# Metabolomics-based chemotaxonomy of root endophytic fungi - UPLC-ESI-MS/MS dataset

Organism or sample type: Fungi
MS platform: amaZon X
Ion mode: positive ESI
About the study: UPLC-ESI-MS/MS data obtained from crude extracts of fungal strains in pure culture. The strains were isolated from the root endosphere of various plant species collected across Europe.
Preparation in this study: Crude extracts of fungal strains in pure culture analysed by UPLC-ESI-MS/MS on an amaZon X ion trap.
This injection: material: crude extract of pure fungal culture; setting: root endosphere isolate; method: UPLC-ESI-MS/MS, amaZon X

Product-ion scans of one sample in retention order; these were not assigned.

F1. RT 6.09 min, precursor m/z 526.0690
305.017 (226), 316.019 (902), 316.936 (142), 388.117 (221), 420.971 (435), 421.997 (147), 464.031 (271), 465.022 (245), 466.014 (165), 479.045 (146), 489.991 (223), 491.056 (212), 493.022 (261), 506.086 (569), 507.129 (351), 507.985 (999), 509.040 (689), 510.004 (203)

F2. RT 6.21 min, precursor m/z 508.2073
339.011 (277), 340.906 (165), 341.089 (173), 342.026 (142), 353.001 (370), 371.066 (368), 372.980 (158), 379.983 (181), 384.071 (457), 429.077 (148), 461.096 (192), 476.079 (148), 478.050 (633), 479.085 (161), 489.065 (646), 490.046 (999), 491.045 (753), 492.150 (312)

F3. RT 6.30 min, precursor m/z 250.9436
109.050 (82), 110.061 (44), 129.084 (33), 165.998 (33), 191.042 (54), 203.045 (36), 204.955 (45), 206.157 (51), 206.966 (162), 220.982 (739), 227.990 (37), 231.078 (76), 233.004 (999), 234.013 (48)

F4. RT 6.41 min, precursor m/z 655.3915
353.013 (44), 364.061 (46), 384.044 (33), 394.050 (170), 395.057 (45), 460.125 (63), 461.090 (43), 462.158 (41), 488.080 (744), 489.083 (249), 490.114 (195), 491.109 (76), 518.076 (999), 519.052 (280), 623.075 (107), 624.164 (48), 636.076 (34)

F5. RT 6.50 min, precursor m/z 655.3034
367.078 (94), 394.059 (263), 488.083 (678), 489.060 (148), 490.116 (250), 492.086 (111), 504.091 (147), 518.064 (999), 519.052 (299), 520.096 (94), 530.149 (116), 618.989 (100), 622.098 (222), 623.037 (274), 624.070 (198), 636.060 (318), 637.074 (349), 638.087 (165)

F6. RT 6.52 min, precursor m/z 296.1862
125.057 (125), 126.096 (186), 161.002 (132), 213.023 (113), 222.075 (103), 231.171 (105), 249.148 (282), 249.986 (115), 251.025 (177), 253.083 (130), 259.093 (288), 266.064 (133), 266.897 (98), 267.919 (118), 276.067 (396), 277.084 (999), 278.107 (375), 279.313 (163)

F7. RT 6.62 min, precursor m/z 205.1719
108.922 (226), 120.928 (599), 133.021 (237), 146.992 (499), 162.083 (227), 170.990 (624), 174.115 (410), 174.969 (999), 176.150 (328), 177.037 (699), 185.059 (985), 186.936 (554), 187.928 (266), 189.928 (396)

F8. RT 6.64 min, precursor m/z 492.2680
164.026 (230), 204.979 (160), 257.074 (164), 311.053 (434), 325.053 (365), 336.988 (284), 338.017 (233), 339.049 (152), 357.068 (148), 446.179 (148), 455.163 (216), 462.120 (738), 463.103 (233), 472.157 (486), 473.074 (611), 474.073 (999), 475.075 (732), 476.110 (292)

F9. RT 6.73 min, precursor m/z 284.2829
109.041 (429), 110.081 (40), 123.032 (53), 140.058 (176), 141.068 (64), 158.075 (999), 159.046 (47), 266.094 (105)

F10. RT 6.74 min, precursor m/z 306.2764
244.115 (882), 245.145 (137), 288.086 (999), 289.072 (84)

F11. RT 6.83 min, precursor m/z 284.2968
109.045 (539), 110.026 (30), 140.055 (329), 141.086 (78), 158.040 (999), 159.044 (89), 266.086 (357), 266.889 (60), 267.117 (75)

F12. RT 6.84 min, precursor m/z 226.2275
100.096 (989), 101.052 (47), 109.013 (999), 110.080 (75), 127.025 (74), 209.085 (855), 210.068 (83)

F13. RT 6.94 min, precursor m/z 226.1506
100.090 (248), 109.046 (999), 110.024 (39), 209.069 (345)

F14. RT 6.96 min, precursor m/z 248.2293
109.000 (369), 111.090 (222), 144.034 (318), 159.053 (256), 173.071 (223), 176.928 (334), 186.983 (215), 190.928 (434), 193.085 (153), 201.021 (915), 202.803 (158), 203.129 (212), 218.107 (172), 219.991 (380), 228.090 (999), 228.942 (198), 229.134 (428), 230.039 (455)

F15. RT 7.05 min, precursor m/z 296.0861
107.041 (109), 109.032 (999), 112.072 (118), 114.988 (51), 124.107 (171), 125.076 (104), 126.090 (464), 135.069 (54), 142.119 (77), 143.073 (350), 153.052 (46), 170.070 (89), 171.009 (583), 241.103 (45), 249.229 (53), 250.105 (89), 277.139 (753), 278.123 (209)

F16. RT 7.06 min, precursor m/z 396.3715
126.124 (193), 145.033 (456), 150.148 (194), 156.999 (188), 173.095 (127), 211.105 (118), 269.023 (123), 269.199 (196), 271.042 (195), 297.022 (114), 361.010 (124), 372.459 (127), 376.047 (130), 378.105 (389), 379.110 (320), 380.313 (198), 381.267 (999), 382.207 (123)

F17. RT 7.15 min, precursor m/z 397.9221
114.990 (301), 147.008 (447), 157.042 (321), 175.022 (347), 191.076 (418), 201.147 (304), 232.996 (302), 245.007 (324), 253.091 (999), 327.314 (884), 336.685 (305), 347.116 (406), 352.017 (574), 372.091 (366), 376.210 (480), 381.055 (351), 381.297 (433), 383.218 (729)

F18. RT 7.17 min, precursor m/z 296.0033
107.048 (69), 109.046 (999), 109.982 (53), 112.123 (274), 124.162 (61), 126.104 (387), 140.093 (76), 142.056 (70), 143.024 (84), 168.016 (219), 169.965 (43), 171.011 (279), 171.918 (46), 231.132 (49), 258.938 (35), 268.015 (73), 277.142 (377), 278.113 (274)

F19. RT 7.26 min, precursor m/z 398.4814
151.049 (198), 157.018 (232), 220.983 (227), 272.993 (205), 327.199 (212), 335.031 (231), 351.178 (426), 353.046 (313), 364.906 (334), 365.046 (201), 366.005 (261), 367.040 (448), 369.108 (248), 379.130 (999), 380.139 (718), 381.077 (596), 382.205 (324), 396.313 (250)

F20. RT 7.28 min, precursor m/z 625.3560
299.061 (96), 307.043 (130), 325.043 (459), 326.105 (211), 351.004 (199), 352.050 (175), 385.017 (94), 462.091 (999), 463.076 (188), 488.068 (806), 489.051 (422), 511.186 (113), 589.122 (99), 590.844 (98), 606.165 (247), 606.963 (164), 607.182 (201), 608.067 (251)

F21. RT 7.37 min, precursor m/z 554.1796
449.017 (921), 450.037 (225), 450.957 (275), 463.996 (110), 467.002 (235), 474.047 (120), 476.969 (471), 477.979 (238), 478.990 (97), 492.030 (374), 492.940 (999), 493.959 (410), 494.956 (270), 508.045 (119), 510.002 (104), 517.978 (106), 535.927 (633), 536.979 (323)

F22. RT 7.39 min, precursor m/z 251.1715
177.027 (62), 188.961 (42), 205.013 (253), 205.985 (32), 207.024 (117), 232.997 (999), 233.967 (76)

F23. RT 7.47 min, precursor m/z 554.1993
448.959 (718), 449.961 (314), 450.950 (224), 466.960 (99), 468.037 (147), 473.949 (110), 476.996 (623), 477.968 (126), 492.009 (334), 492.986 (999), 493.932 (409), 494.987 (269), 507.988 (150), 509.972 (174), 517.906 (114), 535.057 (145), 535.973 (925), 536.933 (339)

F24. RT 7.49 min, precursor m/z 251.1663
151.053 (33), 177.025 (67), 188.953 (31), 205.005 (285), 206.996 (146), 232.976 (999), 233.994 (101)

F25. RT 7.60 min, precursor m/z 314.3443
109.081 (31), 121.101 (33), 135.069 (36), 233.158 (76), 250.184 (613), 251.198 (98), 268.223 (999), 269.210 (240), 270.201 (50), 295.114 (87), 296.203 (895), 297.179 (200)

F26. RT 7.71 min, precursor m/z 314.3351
137.030 (258), 177.002 (33), 233.171 (33), 248.129 (31), 250.188 (99), 259.110 (32), 266.171 (48), 268.185 (249), 277.139 (150), 294.117 (51), 295.164 (999), 296.157 (276), 297.143 (41)

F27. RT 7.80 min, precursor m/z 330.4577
241.182 (57), 265.124 (64), 266.189 (462), 267.229 (107), 268.201 (40), 283.139 (95), 284.195 (999), 285.213 (185), 294.251 (36), 312.176 (435), 313.206 (56), 314.277 (34)

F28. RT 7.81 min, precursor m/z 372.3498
141.072 (97), 156.035 (211), 157.001 (43), 158.051 (234), 158.995 (31), 183.972 (104), 185.045 (129), 202.014 (999), 202.988 (716), 204.006 (65), 293.105 (84), 309.085 (40), 337.140 (54), 354.181 (52), 355.084 (934), 356.017 (190)

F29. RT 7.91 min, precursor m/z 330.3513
135.020 (50), 149.165 (37), 229.103 (113), 231.039 (38), 241.139 (51), 247.184 (172), 265.115 (144), 266.181 (324), 282.186 (38), 283.175 (665), 284.211 (999), 285.123 (156), 293.102 (63), 294.228 (42), 295.223 (67), 311.120 (436), 312.158 (428), 313.090 (137)

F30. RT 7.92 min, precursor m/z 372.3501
156.040 (169), 158.009 (130), 159.044 (72), 183.993 (132), 185.035 (63), 202.022 (831), 202.977 (417), 249.001 (89), 269.045 (379), 287.098 (62), 325.057 (77), 327.124 (87), 335.118 (88), 352.198 (92), 353.059 (219), 353.258 (106), 354.116 (256), 355.095 (999)

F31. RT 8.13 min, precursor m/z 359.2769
259.150 (58), 277.199 (47), 295.185 (360), 296.126 (41), 313.194 (999), 314.199 (154), 323.188 (59), 339.111 (30), 341.155 (68)

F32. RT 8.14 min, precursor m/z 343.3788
102.048 (137), 123.020 (52), 125.958 (48), 147.017 (45), 210.152 (40), 240.176 (999), 241.114 (70), 247.047 (41), 249.131 (42), 278.194 (53), 280.124 (37), 297.061 (130), 306.203 (75), 307.128 (36), 324.201 (172), 325.081 (245), 325.964 (52), 326.234 (135)

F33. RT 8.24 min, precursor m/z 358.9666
184.955 (74), 199.155 (122), 200.147 (135), 202.978 (999), 212.964 (70), 216.066 (90), 217.176 (152), 256.143 (250), 257.139 (650), 258.192 (75), 284.995 (160), 295.125 (133), 299.066 (630), 300.011 (170), 313.162 (389), 339.115 (257), 340.066 (208), 341.137 (271)

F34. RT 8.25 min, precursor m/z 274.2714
105.963 (74), 157.069 (47), 174.950 (51), 187.115 (53), 197.084 (50), 199.033 (59), 212.231 (60), 213.082 (59), 215.014 (113), 229.146 (163), 239.178 (80), 245.104 (43), 247.123 (52), 254.215 (62), 255.072 (193), 256.121 (999), 256.294 (313), 257.047 (99)

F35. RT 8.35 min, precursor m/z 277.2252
121.042 (245), 123.096 (135), 147.084 (175), 149.075 (186), 161.068 (186), 163.123 (199), 175.052 (341), 177.082 (215), 185.080 (187), 189.134 (150), 193.056 (140), 207.040 (346), 217.138 (459), 221.038 (202), 231.184 (253), 241.088 (638), 259.145 (999), 260.164 (155)

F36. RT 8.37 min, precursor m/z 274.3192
104.031 (999), 106.076 (133), 117.859 (95), 133.015 (72), 144.075 (190), 159.039 (77), 161.210 (101), 212.117 (96), 212.999 (81), 214.928 (74), 215.194 (95), 229.013 (73), 250.791 (104), 254.210 (784), 255.044 (474), 255.239 (79), 256.173 (698), 257.135 (460)

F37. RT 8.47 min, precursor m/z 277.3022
102.991 (267), 107.019 (234), 147.045 (251), 158.856 (350), 163.095 (246), 171.042 (499), 173.063 (287), 177.053 (481), 179.156 (413), 183.062 (280), 189.110 (427), 193.110 (452), 204.999 (350), 215.039 (371), 217.168 (417), 241.063 (740), 257.113 (830), 259.135 (999)

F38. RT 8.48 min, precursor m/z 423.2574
176.027 (213), 241.087 (280), 256.211 (206), 295.110 (767), 310.031 (238), 335.101 (246), 351.104 (211), 351.988 (335), 361.177 (223), 363.111 (412), 369.040 (250), 380.259 (391), 387.073 (329), 388.253 (302), 403.427 (238), 404.163 (793), 405.171 (999), 408.116 (232)

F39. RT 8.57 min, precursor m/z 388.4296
141.010 (35), 156.028 (69), 158.006 (120), 184.049 (35), 184.972 (98), 202.004 (503), 202.975 (472), 203.982 (74), 353.045 (33), 370.390 (61), 371.080 (999), 372.057 (197)

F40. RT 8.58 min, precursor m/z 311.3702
131.044 (68), 145.022 (100), 159.076 (87), 167.007 (83), 171.038 (165), 176.989 (81), 191.106 (269), 205.161 (81), 219.169 (94), 229.160 (412), 230.158 (70), 247.148 (552), 257.121 (76), 265.150 (658), 266.176 (84), 275.127 (999), 276.090 (200), 293.159 (571)

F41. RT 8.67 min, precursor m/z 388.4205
156.024 (55), 158.035 (105), 184.034 (41), 184.999 (91), 202.001 (595), 203.003 (436), 204.000 (61), 353.109 (36), 369.145 (56), 370.202 (64), 371.094 (999), 371.841 (67), 372.082 (197)

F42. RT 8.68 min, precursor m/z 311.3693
112.993 (68), 149.183 (80), 171.063 (131), 173.003 (85), 177.039 (117), 191.033 (238), 205.123 (98), 229.113 (306), 230.167 (69), 247.134 (270), 248.098 (120), 257.130 (116), 265.147 (628), 266.215 (130), 275.100 (999), 276.145 (150), 293.134 (797), 294.091 (131)

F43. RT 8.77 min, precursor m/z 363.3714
135.005 (201), 145.036 (173), 149.020 (284), 159.022 (108), 163.029 (123), 175.026 (505), 189.019 (999), 203.019 (119), 243.079 (178), 271.161 (138), 281.057 (296), 299.085 (624), 301.143 (584), 309.070 (124), 317.090 (983), 318.093 (170), 327.085 (218), 345.094 (241)

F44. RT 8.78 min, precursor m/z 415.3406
117.074 (42), 119.088 (999), 120.059 (100), 127.045 (67), 132.985 (132), 246.927 (57), 258.992 (46), 276.997 (150), 279.047 (66), 295.013 (321), 296.023 (38), 368.941 (40), 397.110 (203), 398.119 (45)

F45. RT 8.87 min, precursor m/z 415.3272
119.036 (999), 120.057 (105), 127.004 (51), 133.030 (171), 151.005 (50), 259.066 (55), 277.021 (97), 279.114 (77), 294.944 (240), 351.203 (629), 352.162 (106), 353.306 (31), 369.066 (60), 391.117 (58), 395.245 (59), 397.103 (166), 398.123 (110)

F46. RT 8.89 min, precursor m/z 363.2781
175.057 (127), 188.989 (255), 226.976 (78), 243.072 (134), 245.107 (102), 279.138 (371), 297.218 (212), 299.071 (128), 301.158 (812), 307.207 (94), 317.073 (175), 325.150 (243), 326.140 (124), 327.016 (124), 330.118 (320), 343.183 (999), 344.150 (157), 345.151 (139)

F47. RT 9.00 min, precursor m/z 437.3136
228.130 (137), 231.203 (54), 235.022 (65), 286.072 (42), 303.048 (329), 304.016 (43), 317.133 (55), 335.140 (139), 375.092 (48), 377.092 (52), 393.079 (84), 402.256 (43), 407.113 (49), 417.205 (79), 418.315 (43), 419.085 (152), 420.306 (999), 421.271 (302)

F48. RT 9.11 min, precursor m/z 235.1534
105.081 (173), 117.022 (169), 131.129 (224), 137.022 (133), 141.084 (158), 151.022 (131), 159.081 (393), 162.990 (132), 173.016 (365), 174.968 (203), 186.897 (157), 188.985 (999), 191.056 (619), 192.994 (616), 211.210 (83), 217.013 (676), 218.991 (114), 220.013 (177)

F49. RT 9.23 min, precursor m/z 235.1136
121.036 (78), 131.036 (114), 135.008 (95), 137.055 (137), 158.985 (181), 163.030 (183), 164.962 (204), 173.016 (469), 174.968 (93), 175.958 (127), 189.049 (999), 191.008 (633), 192.016 (301), 193.015 (322), 205.005 (172), 207.002 (175), 216.998 (781), 219.928 (111)

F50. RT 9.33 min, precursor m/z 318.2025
120.063 (34), 264.262 (37), 265.217 (82), 272.255 (36), 282.223 (700), 283.232 (184), 300.237 (999), 301.193 (209)

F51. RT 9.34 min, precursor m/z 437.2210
228.048 (278), 235.071 (183), 300.966 (219), 302.006 (524), 303.041 (999), 304.049 (204), 315.106 (174), 318.110 (176), 329.330 (286), 333.171 (279), 363.257 (276), 391.170 (373), 392.159 (244), 402.062 (242), 402.998 (241), 418.174 (343), 419.157 (905), 420.141 (530)

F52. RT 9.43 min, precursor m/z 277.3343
135.060 (220), 147.077 (157), 149.103 (174), 161.109 (146), 163.051 (130), 171.039 (154), 175.054 (216), 185.040 (117), 189.045 (142), 192.988 (99), 207.072 (524), 217.134 (507), 221.052 (198), 231.187 (215), 241.128 (791), 242.157 (105), 259.133 (999), 260.114 (149)

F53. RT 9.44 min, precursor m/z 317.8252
106.111 (126), 109.053 (77), 130.990 (73), 168.959 (58), 205.035 (75), 245.022 (107), 252.034 (150), 264.085 (63), 265.093 (89), 270.277 (80), 271.102 (199), 272.178 (82), 282.248 (433), 283.147 (57), 297.742 (84), 299.219 (225), 300.194 (999), 301.153 (392)

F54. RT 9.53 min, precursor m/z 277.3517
121.051 (250), 123.011 (117), 135.077 (185), 147.060 (158), 149.059 (247), 159.058 (128), 163.084 (170), 175.078 (295), 177.052 (160), 185.059 (138), 189.056 (297), 207.031 (555), 217.157 (503), 221.082 (198), 231.148 (185), 241.099 (837), 257.125 (139), 259.144 (999)

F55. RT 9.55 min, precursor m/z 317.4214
106.048 (369), 137.989 (225), 187.010 (203), 198.008 (187), 212.003 (176), 216.951 (565), 217.112 (251), 247.928 (186), 271.332 (206), 280.293 (306), 281.140 (290), 289.049 (325), 297.084 (376), 298.157 (756), 298.355 (252), 299.235 (657), 300.200 (999), 302.157 (236)

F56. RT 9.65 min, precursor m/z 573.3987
260.976 (73), 313.165 (162), 341.160 (76), 415.200 (72), 426.180 (80), 455.211 (89), 486.151 (66), 510.140 (81), 512.115 (98), 527.059 (133), 538.174 (89), 553.870 (81), 554.310 (387), 554.901 (188), 555.267 (999), 556.259 (667), 557.257 (160), 563.629 (86)

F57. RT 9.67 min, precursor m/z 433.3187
147.065 (79), 175.121 (71), 231.161 (999), 232.119 (137), 232.981 (74), 249.081 (184), 260.168 (90), 277.099 (77), 278.995 (89), 327.115 (91), 345.158 (70), 369.135 (184), 387.126 (437), 388.210 (202), 397.204 (106), 414.240 (190), 415.085 (310), 416.125 (210)

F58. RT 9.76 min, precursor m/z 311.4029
145.018 (110), 149.088 (114), 159.034 (109), 171.007 (173), 173.096 (83), 177.006 (172), 191.091 (221), 205.151 (101), 219.127 (118), 229.128 (458), 247.124 (553), 248.099 (123), 257.068 (100), 265.103 (860), 266.166 (89), 275.123 (999), 276.143 (130), 293.139 (724)

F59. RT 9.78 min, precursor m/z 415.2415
119.029 (358), 121.030 (961), 162.940 (188), 227.148 (177), 231.191 (174), 263.125 (184), 277.112 (965), 278.933 (185), 322.711 (215), 351.102 (170), 370.110 (214), 371.098 (519), 379.222 (270), 381.119 (202), 395.237 (282), 396.234 (550), 397.145 (999), 399.071 (344)

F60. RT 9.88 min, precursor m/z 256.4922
123.051 (103), 131.051 (326), 139.049 (80), 145.116 (147), 173.072 (162), 187.084 (374), 201.147 (265), 210.147 (342), 213.115 (137), 219.148 (177), 229.237 (37), 233.739 (85), 237.144 (999), 239.083 (280)

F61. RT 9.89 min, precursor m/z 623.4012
369.045 (500), 370.063 (110), 423.099 (999), 424.241 (135), 443.022 (89), 477.191 (241), 491.834 (85), 495.167 (255), 496.253 (123), 551.097 (618), 552.148 (207), 569.145 (675), 570.106 (94), 575.948 (81), 603.987 (83), 604.210 (161), 605.301 (132), 621.242 (83)

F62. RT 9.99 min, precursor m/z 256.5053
109.031 (671), 128.053 (392), 130.990 (695), 149.140 (733), 158.205 (487), 163.013 (479), 172.053 (569), 196.053 (383), 197.054 (444), 198.991 (559), 199.200 (625), 213.061 (974), 227.096 (463), 228.898 (497), 237.023 (999), 238.071 (418), 239.042 (838), 240.928 (437)

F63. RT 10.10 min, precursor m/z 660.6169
365.221 (422), 484.271 (146), 503.183 (267), 511.246 (82), 600.142 (99), 601.081 (81), 606.287 (113), 613.218 (96), 624.336 (408), 625.394 (230), 627.968 (65), 636.239 (67), 640.920 (91), 641.332 (253), 641.981 (79), 642.389 (999), 643.278 (957), 644.205 (152)

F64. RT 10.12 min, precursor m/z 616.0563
217.939 (213), 269.941 (89), 275.897 (106), 287.986 (242), 301.866 (57), 319.130 (999), 319.946 (220), 320.207 (86), 320.907 (64), 518.517 (107), 527.422 (77), 570.176 (187), 571.128 (108), 596.421 (74), 597.241 (209), 598.532 (96), 599.286 (296), 600.125 (60)

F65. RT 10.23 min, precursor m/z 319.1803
105.100 (211), 134.920 (383), 136.977 (180), 149.187 (181), 176.978 (249), 185.103 (227), 189.029 (423), 203.179 (199), 205.991 (270), 206.995 (296), 255.140 (185), 270.088 (179), 271.097 (183), 280.929 (250), 283.243 (332), 299.145 (999), 300.115 (659), 301.184 (584)

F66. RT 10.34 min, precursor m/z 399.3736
199.019 (558), 199.988 (38), 224.935 (30), 296.227 (59), 299.070 (999), 300.087 (209), 380.468 (42), 383.142 (57)

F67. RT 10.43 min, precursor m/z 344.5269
102.070 (563), 103.130 (43), 120.048 (999), 121.096 (41), 137.084 (43), 227.022 (61), 237.022 (55), 252.991 (57), 255.147 (45), 269.116 (46), 282.333 (49), 298.303 (36), 300.307 (874), 301.291 (112), 305.366 (40), 308.085 (35), 312.304 (38), 325.122 (60)

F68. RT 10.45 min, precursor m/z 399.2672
146.901 (50), 198.989 (242), 270.931 (45), 271.231 (48), 296.272 (108), 299.072 (999), 300.241 (67), 341.145 (67), 350.952 (47), 363.194 (49), 371.034 (60), 377.068 (45), 379.243 (73), 380.234 (126), 381.157 (219), 384.002 (76), 386.149 (45), 388.271 (67)

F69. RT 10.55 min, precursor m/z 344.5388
102.097 (334), 103.076 (88), 120.048 (675), 187.156 (123), 244.949 (361), 251.043 (126), 268.267 (92), 283.034 (130), 283.265 (85), 287.980 (92), 297.227 (253), 298.077 (164), 300.290 (999), 309.185 (89), 315.053 (88), 322.243 (119), 325.147 (165), 327.338 (99)

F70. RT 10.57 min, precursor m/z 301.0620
132.084 (55), 146.928 (67), 148.988 (100), 164.991 (81), 170.911 (138), 239.149 (78), 241.959 (83), 245.002 (999), 246.038 (75), 253.039 (127), 255.112 (209), 263.080 (53), 264.169 (116), 281.168 (127), 282.027 (47), 282.321 (74), 283.046 (115), 284.174 (49)

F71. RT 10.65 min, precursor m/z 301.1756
138.084 (126), 145.047 (129), 198.959 (188), 213.959 (109), 229.031 (108), 239.042 (109), 244.937 (133), 252.834 (94), 255.211 (117), 256.038 (145), 258.803 (126), 263.141 (166), 272.025 (133), 281.077 (999), 282.138 (433), 282.290 (137), 283.151 (385), 284.219 (138)

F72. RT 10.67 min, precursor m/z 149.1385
148.866 (999)

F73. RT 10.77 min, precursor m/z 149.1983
119.053 (650), 130.956 (999)

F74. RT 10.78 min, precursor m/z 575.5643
239.030 (73), 375.171 (70), 376.144 (39), 405.123 (140), 455.262 (999), 456.236 (195), 457.296 (44), 495.268 (238), 496.279 (69)
